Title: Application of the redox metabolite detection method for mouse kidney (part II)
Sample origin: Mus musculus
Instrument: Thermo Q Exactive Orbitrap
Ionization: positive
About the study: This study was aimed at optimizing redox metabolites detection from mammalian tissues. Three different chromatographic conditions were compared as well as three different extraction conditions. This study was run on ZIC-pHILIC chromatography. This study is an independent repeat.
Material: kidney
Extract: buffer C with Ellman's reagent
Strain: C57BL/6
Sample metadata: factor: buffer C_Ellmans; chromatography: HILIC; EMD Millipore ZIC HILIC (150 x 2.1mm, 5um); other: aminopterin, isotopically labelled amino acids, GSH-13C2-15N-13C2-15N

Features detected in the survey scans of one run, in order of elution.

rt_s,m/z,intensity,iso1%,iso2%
567,186.087,7.6e5,-,-
567,356.156,5.0e5,-,-
567,291.155,4.7e5,21,-
567,155.043,3.9e5,-,-
567,237.108,3.6e5,-,-
567,337.143,1.9e5,-,-
567,473.120,1.8e5,-,-
567,262.140,1.3e5,-,-
567,359.061,1.3e5,-,-
567,313.176,1.0e5,-,-
567,361.135,8.0e4,-,-
567,273.144,7.9e4,-,-
567,141.091,6.8e4,-,-
567,145.986,6.7e4,-,-
567,169.134,6.6e4,-,-
569,326.108,9.2e5,15,-
569,365.105,5.1e5,-,-
569,348.090,3.7e5,-,-
569,290.087,2.9e5,-,-
569,169.986,2.8e5,-,-
569,308.098,2.4e5,-,-
569,163.071,2.0e5,-,-
569,480.084,2.0e5,-,-
569,214.032,2.0e5,-,-
569,221.003,1.6e5,-,-
569,284.197,1.5e5,-,-
569,281.097,1.3e5,-,-
569,544.457,1.2e5,-,-
569,196.073,8.5e4,-,-
570,255.095,4.2e5,-,-
570,232.043,2.9e5,-,-
570,147.113,1.3e5,-,-
570,382.123,1.2e5,-,-
570,306.108,9.7e4,-,-
570,178.582,9.0e4,-,-
570,364.187,8.4e4,-,-
570,169.122,8.3e4,-,-
570,309.165,8.2e4,-,-
570,121.966,7.9e4,-,-
572,382.077,3.0e5,-,-
572,285.105,2.5e5,-,-
572,502.065,2.2e5,-,-
572,267.109,1.7e5,-,-
572,231.134,1.3e5,-,-
572,383.117,9.8e4,-,-
572,407.269,8.6e4,-,-
573,384.115,8.4e5,18,-
573,146.980,4.9e5,-,-
573,204.134,3.4e5,-,-
573,317.171,1.8e5,-,-
573,473.162,1.5e5,-,-
573,447.347,1.1e5,-,-
573,610.184,1.0e5,-,-
573,186.149,9.8e4,-,-
573,373.039,9.1e4,-,-
573,404.160,8.0e4,-,-
575,165.088,3.3e5,-,-
575,377.050,3.2e5,-,-
575,288.105,2.5e5,-,-
575,264.127,2.2e5,-,-
575,273.156,2.2e5,-,-
575,110.071,2.0e5,-,-
575,339.264,1.7e5,-,-
575,421.335,1.7e5,-,-
575,241.079,1.7e5,-,-
575,687.147,1.6e5,-,-
575,238.092,1.6e5,-,-
575,305.134,1.5e5,-,-
575,286.176,1.4e5,-,-
575,760.584,1.4e5,-,-
575,529.117,1.3e5,-,-
575,392.192,1.2e5,-,-
575,373.172,1.1e5,-,-
575,285.156,1.1e5,-,-
575,361.171,1.0e5,-,-
576,275.160,7.0e5,-,-
576,326.171,6.8e5,17,-
576,194.058,5.9e5,-,-
576,192.024,4.8e5,-,-
576,288.119,4.7e5,-,-
576,361.101,4.5e5,-,-
576,439.142,3.9e5,-,-
576,372.151,3.3e5,-,-
576,228.098,3.1e5,-,-
576,157.080,3.0e5,-,-
576,123.040,2.6e5,-,-
576,297.144,2.3e5,-,-
576,480.114,2.2e5,-,-
576,228.111,2.2e5,-,-
576,333.165,2.1e5,-,-
576,247.165,1.9e5,-,-
576,285.090,1.6e5,-,-
576,665.165,1.6e5,-,-
576,290.134,1.4e5,-,-
576,310.176,1.4e5,-,-
576,276.119,1.4e5,-,-
576,518.087,1.3e5,-,-
576,219.134,1.2e5,-,-
576,346.161,1.1e5,-,-
576,198.089,1.1e5,-,-
